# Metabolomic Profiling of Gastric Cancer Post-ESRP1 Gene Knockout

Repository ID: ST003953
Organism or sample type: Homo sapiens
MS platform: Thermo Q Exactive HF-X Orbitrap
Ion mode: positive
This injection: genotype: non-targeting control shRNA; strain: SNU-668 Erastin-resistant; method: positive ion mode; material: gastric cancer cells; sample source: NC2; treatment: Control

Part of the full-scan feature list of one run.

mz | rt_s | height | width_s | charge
363.160 | 161 | 1.0e6 | 2 | -
138.027 | 161 | 9.5e5 | 10 | -
167.013 | 161 | 8.5e5 | 34 | -
149.048 | 162 | 1.2e6 | 18 | -
148.051 | 162 | 1.1e6 | 18 | -
136.062 | 162 | 4.8e6 | 4 | -
328.078 | 162 | 2.3e6 | 4 | -
268.021 | 163 | 9.6e6 | 5 | 1
335.105 | 163 | 4.2e6 | 4 | -
199.302 | 163 | 2.9e6 | 3 | -
200.796 | 163 | 2.5e6 | 3 | -
156.076 | 163 | 2.1e6 | 5 | -
624.091 | 163 | 1.5e6 | 3 | -
80.090 | 163 | 8.7e5 | 3 | -
201.044 | 163 | 1.2e7 | 4 | -
202.033 | 163 | 8.3e6 | 2 | -
155.039 | 163 | 6.2e6 | 3 | -
95.049 | 163 | 5.5e6 | 4 | -
139.012 | 163 | 5.2e6 | 3 | -
222.029 | 163 | 5.0e6 | 3 | -
102.047 | 163 | 4.8e6 | 4 | -
203.042 | 163 | 4.4e6 | 4 | -
622.092 | 163 | 4.3e6 | 3 | -
286.032 | 163 | 4.2e6 | 4 | -
620.095 | 163 | 3.3e6 | 2 | -
309.048 | 163 | 3.1e6 | 5 | -
421.056 | 163 | 3.0e6 | 3 | -
156.002 | 163 | 2.9e6 | 4 | -
138.023 | 163 | 2.6e6 | 4 | -
467.061 | 163 | 2.4e6 | 3 | -
89.039 | 163 | 2.4e6 | 5 | -
155.026 | 163 | 2.2e6 | 5 | -
182.036 | 163 | 2.2e6 | 5 | -
167.007 | 163 | 2.0e6 | 4 | -
288.029 | 163 | 1.9e6 | 6 | -
157.036 | 163 | 1.8e6 | 5 | -
139.031 | 163 | 1.5e6 | 3 | -
426.214 | 163 | 1.3e6 | 2 | -
202.035 | 163 | 5.6e6 | 2 | -
183.021 | 163 | 4.7e6 | 4 | -
313.130 | 163 | 3.9e6 | 4 | -
165.010 | 163 | 3.8e6 | 5 | -
125.015 | 163 | 3.5e6 | 3 | -
204.049 | 163 | 3.4e6 | 4 | -
391.108 | 163 | 2.5e6 | 3 | -
79.076 | 163 | 2.3e6 | 90 | -
156.074 | 163 | 2.1e6 | 4 | -
303.055 | 163 | 1.6e6 | 6 | -
389.202 | 163 | 1.4e6 | 5 | -
127.012 | 163 | 1.3e6 | 2 | -
284.000 | 163 | 1.2e6 | 3 | -
80.095 | 163 | 1.1e6 | 5 | -
80.174 | 163 | 1.1e6 | 4 | -
270.019 | 164 | 4.3e6 | 5 | -
202.030 | 164 | 2.0e6 | 5 | -
469.058 | 164 | 1.9e6 | 4 | -
113.015 | 164 | 1.4e6 | 4 | -
139.112 | 164 | 1.4e6 | 111 | -
192.069 | 164 | 7.9e6 | 3 | -
104.050 | 164 | 3.1e6 | 5 | -
296.663 | 164 | 1.6e6 | 4 | -
281.113 | 165 | 1.1e7 | 4 | 1
91.058 | 165 | 4.0e6 | 3 | -
144.065 | 165 | 3.5e6 | 5 | -
214.050 | 165 | 3.1e6 | 3 | -
261.126 | 165 | 2.4e6 | 2 | -
348.176 | 165 | 2.1e6 | 6 | -
129.127 | 165 | 1.2e6 | 64 | -
80.164 | 165 | 1.0e6 | 6 | -
114.073 | 165 | 8.9e6 | 7 | 1
74.061 | 165 | 2.7e6 | 195 | -
114.068 | 165 | 1.3e6 | 4 | -
115.095 | 166 | 1.1e7 | 5 | -
260.043 | 166 | 2.2e6 | 4 | -
463.236 | 166 | 2.1e6 | 1 | 3
249.184 | 166 | 2.0e6 | 149 | -
149.048 | 166 | 1.4e6 | 20 | -
280.129 | 166 | 1.3e6 | 3 | -
223.092 | 166 | 1.3e6 | 1 | -
114.114 | 166 | 1.2e6 | 3 | -
94.546 | 167 | 3.2e6 | 8 | -
90.055 | 167 | 1.2e6 | 178 | -
244.657 | 167 | 1.1e6 | 3 | -
201.008 | 167 | 8.9e5 | 14 | -
396.843 | 167 | 1.5e6 | 4 | -
445.119 | 167 | 1.0e6 | 3 | -
506.584 | 167 | 8.9e5 | 5 | -
103.112 | 168 | 9.1e6 | 13 | 1
439.240 | 168 | 1.4e6 | 2 | -
274.646 | 168 | 1.1e6 | 4 | -
102.092 | 168 | 1.1e7 | 19 | -
332.181 | 168 | 1.0e6 | 4 | -
691.319 | 168 | 8.8e5 | 2 | -
241.154 | 168 | 8.3e5 | 21 | -
82.014 | 169 | 7.8e6 | 7 | -
71.030 | 169 | 2.6e6 | 58 | -
209.164 | 169 | 1.8e6 | 9 | -
113.035 | 169 | 1.6e6 | 32 | -
137.060 | 169 | 1.5e6 | 75 | -
113.964 | 169 | 1.5e6 | 67 | -
272.233 | 169 | 1.1e6 | 10 | -
465.986 | 169 | 8.2e5 | 9 | -
249.157 | 169 | 3.5e6 | 13 | 1
200.061 | 169 | 1.5e6 | 4 | -
471.747 | 169 | 1.0e6 | 3 | -
202.099 | 169 | 9.6e5 | 4 | -
185.133 | 169 | 9.6e5 | 2 | -
237.123 | 169 | 9.3e5 | 3 | -
135.080 | 169 | 8.5e5 | 55 | -
159.969 | 169 | 8.2e5 | 16 | -
162.099 | 169 | 8.2e5 | 21 | -
114.074 | 170 | 9.7e6 | 8 | -
100.025 | 170 | 9.1e6 | 4 | -
83.038 | 170 | 7.4e6 | 6 | -
314.207 | 170 | 1.2e6 | 3 | -
97.992 | 170 | 9.6e5 | 13 | -
99.531 | 170 | 9.3e5 | 6 | -
70.013 | 170 | 9.3e5 | 15 | -
265.131 | 170 | 8.4e5 | 9 | -
123.040 | 170 | 1.0e7 | 11 | -
88.076 | 170 | 7.6e6 | 26 | -
91.058 | 170 | 4.1e6 | 45 | -
72.081 | 170 | 1.4e6 | 11 | -
412.204 | 170 | 1.2e6 | 5 | -
411.954 | 170 | 1.2e6 | 5 | 2
98.984 | 170 | 9.2e5 | 61 | -
180.102 | 170 | 9.5e6 | 3 | 1
524.957 | 170 | 2.7e6 | 5 | 3
95.049 | 170 | 2.0e6 | 6 | -
549.270 | 170 | 1.2e6 | 6 | -
121.084 | 170 | 1.0e6 | 6 | -
443.977 | 170 | 9.6e5 | 7 | -
400.218 | 170 | 9.4e5 | 3 | -
283.174 | 170 | 8.3e5 | 6 | -
132.102 | 171 | 1.0e7 | 14 | -
95.044 | 171 | 4.3e6 | 6 | -
448.239 | 171 | 2.6e6 | 6 | -
393.969 | 171 | 2.5e6 | 5 | 2
231.170 | 171 | 2.3e6 | 4 | -
394.220 | 171 | 2.2e6 | 5 | -
94.065 | 171 | 1.4e6 | 14 | -
154.036 | 171 | 1.2e6 | 5 | -
113.060 | 171 | 1.1e6 | 71 | -
465.736 | 171 | 1.1e6 | 8 | -
525.960 | 171 | 8.3e5 | 4 | -
480.776 | 171 | 2.3e6 | 3 | 2
355.169 | 171 | 1.3e6 | 5 | 2
158.096 | 171 | 9.3e5 | 8 | -
114.087 | 171 | 8.4e5 | 4 | -
246.170 | 172 | 7.3e6 | 7 | 1
142.071 | 172 | 5.4e6 | 10 | -
597.317 | 172 | 2.7e6 | 5 | 3
390.186 | 172 | 1.8e6 | 4 | -
74.033 | 172 | 1.5e6 | 6 | -
548.936 | 172 | 1.0e6 | 5 | -
437.261 | 172 | 1.0e6 | 1 | -
473.265 | 172 | 4.2e6 | 3 | 2
413.208 | 172 | 3.0e6 | 3 | 2
269.095 | 172 | 2.1e6 | 4 | -
350.688 | 172 | 1.3e6 | 2 | -
549.605 | 172 | 9.9e5 | 4 | -
447.988 | 173 | 3.0e6 | 4 | 2
117.057 | 173 | 2.0e6 | 2 | -
102.092 | 173 | 9.9e6 | 3 | -
596.982 | 173 | 3.2e6 | 6 | -
94.546 | 174 | 2.9e6 | 7 | -
83.086 | 174 | 4.7e6 | 23 | -
362.191 | 174 | 8.7e5 | 7 | -
529.789 | 175 | 6.2e6 | 3 | 2
130.017 | 175 | 4.7e6 | 17 | -
395.406 | 175 | 2.5e6 | 11 | -
458.236 | 175 | 8.3e5 | 3 | 3
73.532 | 176 | 1.1e7 | 12 | -
100.025 | 176 | 1.0e7 | 4 | -
103.112 | 176 | 7.9e6 | 5 | -
360.851 | 176 | 9.2e5 | 2 | -
500.000 | 176 | 1.2e6 | 6 | -
499.749 | 177 | 1.1e6 | 10 | -
495.009 | 177 | 1.0e6 | 6 | -
83.536 | 177 | 8.9e6 | 20 | -
97.065 | 177 | 2.0e6 | 84 | -
100.025 | 178 | 9.8e6 | 3 | -
136.073 | 178 | 4.1e6 | 16 | -
286.175 | 178 | 1.6e6 | 5 | -
261.144 | 178 | 1.3e6 | 4 | -
280.162 | 178 | 9.9e5 | 37 | -
494.257 | 178 | 8.2e6 | 10 | 2
494.007 | 178 | 7.0e6 | 11 | 2
395.607 | 178 | 3.8e6 | 8 | -
658.340 | 178 | 2.2e6 | 9 | 3
159.149 | 178 | 1.0e6 | 12 | -
195.065 | 178 | 9.8e5 | 28 | -
73.532 | 178 | 1.1e7 | 2 | -
103.561 | 178 | 5.6e6 | 14 | -
344.181 | 178 | 2.4e6 | 3 | -
669.838 | 179 | 8.9e5 | 5 | -
395.808 | 179 | 2.4e6 | 8 | -
499.499 | 179 | 1.2e6 | 8 | -
102.092 | 180 | 1.0e7 | 4 | -
103.112 | 180 | 8.7e6 | 11 | -
114.096 | 180 | 1.5e6 | 13 | -
640.365 | 180 | 1.0e6 | 11 | -
88.076 | 180 | 6.4e6 | 8 | -
457.239 | 180 | 1.0e6 | 2 | -
396.008 | 180 | 1.0e6 | 3 | -
110.020 | 180 | 9.1e5 | 7 | -
321.599 | 180 | 8.3e5 | 4 | -
326.207 | 181 | 1.2e6 | 8 | -
462.484 | 181 | 1.2e6 | 4 | -
106.004 | 181 | 9.2e5 | 110 | -
462.234 | 181 | 1.7e6 | 3 | -
344.227 | 182 | 1.0e6 | 4 | -
82.014 | 182 | 8.1e6 | 5 | -
94.065 | 182 | 1.0e6 | 5 | -
495.010 | 182 | 9.9e5 | 2 | -
533.571 | 182 | 8.4e5 | 2 | -
138.049 | 183 | 1.4e6 | 39 | -
525.913 | 183 | 1.3e6 | 4 | 3
461.982 | 183 | 1.9e6 | 6 | -
102.092 | 184 | 8.7e6 | 7 | -
83.540 | 184 | 8.6e5 | 17 | -
682.329 | 185 | 9.8e5 | 4 | 2
100.025 | 185 | 1.1e7 | 6 | -
114.074 | 185 | 9.4e6 | 4 | -
88.076 | 185 | 5.8e6 | 2 | -
136.076 | 185 | 8.2e5 | 24 | -
102.128 | 185 | 1.0e7 | 55 | -
82.014 | 185 | 8.1e6 | 6 | -
95.044 | 185 | 6.2e6 | 20 | -
358.196 | 185 | 2.3e6 | 3 | -
288.173 | 185 | 2.2e6 | 3 | -
74.033 | 185 | 2.0e6 | 4 | -
356.253 | 185 | 9.5e5 | 6 | -
73.532 | 186 | 1.3e7 | 4 | -
103.561 | 186 | 6.1e6 | 7 | -
81.521 | 186 | 2.1e6 | 106 | -
95.049 | 186 | 1.2e6 | 16 | -
118.035 | 186 | 1.5e6 | 22 | -
492.297 | 187 | 1.2e6 | 3 | 2
82.014 | 188 | 8.1e6 | 3 | -
73.532 | 188 | 1.2e7 | 2 | -
83.086 | 188 | 4.8e6 | 8 | 1
104.061 | 188 | 9.2e5 | 11 | -
100.025 | 189 | 1.1e7 | 3 | -
74.033 | 189 | 2.2e6 | 8 | -
382.223 | 189 | 1.2e6 | 2 | 3
132.102 | 189 | 1.2e7 | 5 | -
114.074 | 189 | 9.6e6 | 5 | -
123.040 | 190 | 1.3e7 | 17 | -
103.561 | 190 | 7.4e6 | 5 | -
86.097 | 190 | 4.2e6 | 15 | -
81.070 | 190 | 3.1e6 | 78 | -
385.163 | 190 | 8.7e5 | 3 | 2
353.205 | 191 | 3.4e6 | 4 | 2
156.057 | 191 | 2.1e6 | 3 | -
190.089 | 191 | 1.9e6 | 4 | -
139.031 | 191 | 1.2e6 | 2 | -
153.040 | 191 | 9.4e5 | 33 | -
182.103 | 191 | 9.2e5 | 23 | -
103.112 | 191 | 8.4e6 | 2 | -
563.608 | 192 | 2.0e6 | 4 | 3
84.067 | 192 | 1.8e6 | 5 | -
102.092 | 192 | 1.0e7 | 4 | -
251.665 | 192 | 2.1e6 | 4 | 2
388.253 | 192 | 1.5e6 | 3 | -
265.154 | 192 | 9.8e5 | 3 | -
84.086 | 192 | 8.5e5 | 15 | -
354.238 | 193 | 1.7e6 | 6 | 1
552.252 | 193 | 1.3e6 | 2 | 2
100.025 | 193 | 1.1e7 | 5 | -
88.076 | 193 | 6.1e6 | 8 | -
102.092 | 193 | 1.1e7 | 6 | -
320.123 | 193 | 3.9e6 | 4 | -
149.048 | 193 | 1.2e6 | 9 | -
74.033 | 194 | 2.0e6 | 5 | -
402.228 | 194 | 1.8e6 | 3 | 2
73.532 | 194 | 1.3e7 | 5 | -
549.279 | 194 | 9.4e5 | 4 | 2
252.175 | 194 | 9.3e5 | 3 | -
132.102 | 195 | 1.2e7 | 5 | -
114.074 | 195 | 9.0e6 | 6 | -
82.014 | 195 | 8.8e6 | 6 | -
95.044 | 195 | 6.3e6 | 4 | -
450.760 | 195 | 1.1e6 | 3 | -
199.169 | 195 | 2.3e6 | 299 | -
84.095 | 196 | 1.9e6 | 6 | -
486.255 | 196 | 9.9e5 | 3 | -
170.063 | 196 | 9.7e5 | 2 | -
100.025 | 197 | 1.1e7 | 6 | -
95.044 | 197 | 6.2e6 | 3 | -
84.096 | 197 | 1.7e6 | 2 | -
616.774 | 197 | 1.5e6 | 3 | 2
532.260 | 198 | 3.2e6 | 3 | 1
277.618 | 198 | 9.5e5 | 3 | -
680.803 | 198 | 1.6e6 | 3 | 2
132.102 | 199 | 1.2e7 | 9 | -
114.074 | 199 | 9.5e6 | 3 | 1
289.161 | 199 | 9.7e5 | 6 | -
82.014 | 199 | 9.1e6 | 5 | -
103.112 | 199 | 7.8e6 | 8 | -
103.561 | 199 | 7.7e6 | 8 | -
527.815 | 199 | 8.6e5 | 4 | 2
102.092 | 200 | 9.9e6 | 6 | -
275.142 | 200 | 1.4e7 | 4 | 1
503.962 | 200 | 1.2e6 | 4 | 3
100.025 | 201 | 1.2e7 | 2 | -
360.212 | 201 | 1.2e6 | 4 | -
433.247 | 201 | 8.9e5 | 4 | -
83.536 | 201 | 9.6e6 | 19 | -
95.049 | 201 | 1.1e6 | 11 | -
342.121 | 201 | 1.0e6 | 2 | -
86.097 | 201 | 3.9e6 | 24 | -
384.198 | 202 | 1.7e6 | 3 | 2
432.279 | 202 | 1.5e6 | 3 | -
745.418 | 202 | 1.2e6 | 3 | 1
95.044 | 203 | 6.9e6 | 2 | -
141.006 | 203 | 2.8e6 | 32 | 1
74.033 | 203 | 2.1e6 | 6 | -
190.089 | 203 | 2.0e6 | 5 | -
84.078 | 203 | 1.9e6 | 17 | -
373.213 | 203 | 1.9e6 | 4 | 2
83.536 | 203 | 8.8e6 | 3 | -
256.468 | 203 | 1.4e6 | 3 | 3
396.721 | 203 | 9.6e5 | 2 | -
115.095 | 204 | 4.0e6 | 13 | -
245.185 | 204 | 1.5e6 | 3 | -
261.144 | 205 | 1.6e6 | 3 | -
162.574 | 205 | 9.8e5 | 4 | -
262.055 | 206 | 1.8e6 | 4 | -
133.105 | 206 | 1.2e6 | 52 | -
194.081 | 206 | 1.1e7 | 4 | 1
216.063 | 206 | 1.1e6 | 4 | -
280.066 | 206 | 9.0e5 | 4 | -
84.068 | 207 | 2.0e6 | 6 | -
102.128 | 208 | 1.2e7 | 3 | -
100.025 | 208 | 1.2e7 | 6 | -
114.074 | 208 | 9.7e6 | 5 | -
82.014 | 208 | 9.3e6 | 4 | -
74.033 | 208 | 2.8e6 | 8 | -
396.176 | 208 | 1.7e6 | 3 | -
230.089 | 208 | 1.5e6 | 3 | -
378.166 | 208 | 8.4e5 | 4 | -
102.092 | 208 | 1.1e7 | 7 | -
95.044 | 209 | 8.4e6 | 8 | -
84.066 | 209 | 1.7e6 | 6 | -
82.014 | 210 | 1.1e7 | 5 | -
142.071 | 210 | 9.7e6 | 41 | -
104.061 | 210 | 1.2e6 | 15 | -
219.112 | 210 | 9.7e5 | 3 | -
398.205 | 211 | 5.2e6 | 5 | -
346.196 | 211 | 3.1e6 | 4 | 1
84.095 | 211 | 2.1e6 | 19 | -
141.006 | 211 | 3.1e6 | 14 | -
425.223 | 211 | 3.0e6 | 5 | 1
400.201 | 211 | 2.8e6 | 4 | 1
202.131 | 211 | 2.6e6 | 4 | 2
408.233 | 211 | 2.1e6 | 6 | 1
362.240 | 212 | 1.4e7 | 6 | 1
100.025 | 212 | 1.4e7 | 13 | -
385.316 | 212 | 7.2e6 | 6 | 1
322.248 | 212 | 7.1e6 | 7 | 1
83.086 | 212 | 4.9e6 | 21 | -
378.214 | 212 | 2.9e6 | 6 | 1
357.285 | 212 | 9.8e5 | 7 | -
190.623 | 212 | 9.0e5 | 7 | -
103.112 | 212 | 8.3e6 | 15 | -
399.207 | 212 | 1.6e6 | 6 | -
476.305 | 212 | 1.4e6 | 3 | -
163.045 | 212 | 9.5e5 | 25 | -
114.073 | 213 | 9.5e6 | 2 | -
130.017 | 213 | 5.3e6 | 31 | -
105.004 | 213 | 5.1e6 | 9 | -
91.058 | 213 | 3.0e6 | 4 | -
450.248 | 213 | 8.0e5 | 3 | -
540.777 | 214 | 1.3e6 | 8 | -
125.096 | 214 | 8.0e5 | 17 | -
90.526 | 215 | 3.6e6 | 53 | -
149.048 | 215 | 1.6e6 | 47 | -
82.014 | 215 | 1.1e7 | 4 | -
114.074 | 215 | 8.7e6 | 2 | 1
214.063 | 215 | 3.6e6 | 3 | 1
146.030 | 215 | 2.2e6 | 98 | -
132.102 | 216 | 9.4e6 | 4 | -
245.186 | 216 | 1.1e6 | 3 | -
95.044 | 216 | 8.1e6 | 3 | -
88.076 | 216 | 6.2e6 | 23 | -
335.105 | 217 | 1.4e7 | 4 | 1
74.033 | 217 | 2.2e6 | 6 | -
90.526 | 218 | 3.4e6 | 110 | -
91.058 | 218 | 3.0e6 | 4 | -
103.112 | 219 | 7.9e6 | 6 | -
104.061 | 220 | 1.2e6 | 6 | -
639.855 | 220 | 1.0e6 | 3 | 2
82.014 | 220 | 1.1e7 | 5 | -
103.561 | 220 | 1.1e7 | 22 | -
114.074 | 220 | 9.5e6 | 5 | -
95.044 | 220 | 9.1e6 | 4 | -
100.076 | 221 | 1.5e6 | 172 | -
97.065 | 221 | 1.6e6 | 118 | -
520.332 | 221 | 1.3e6 | 4 | -
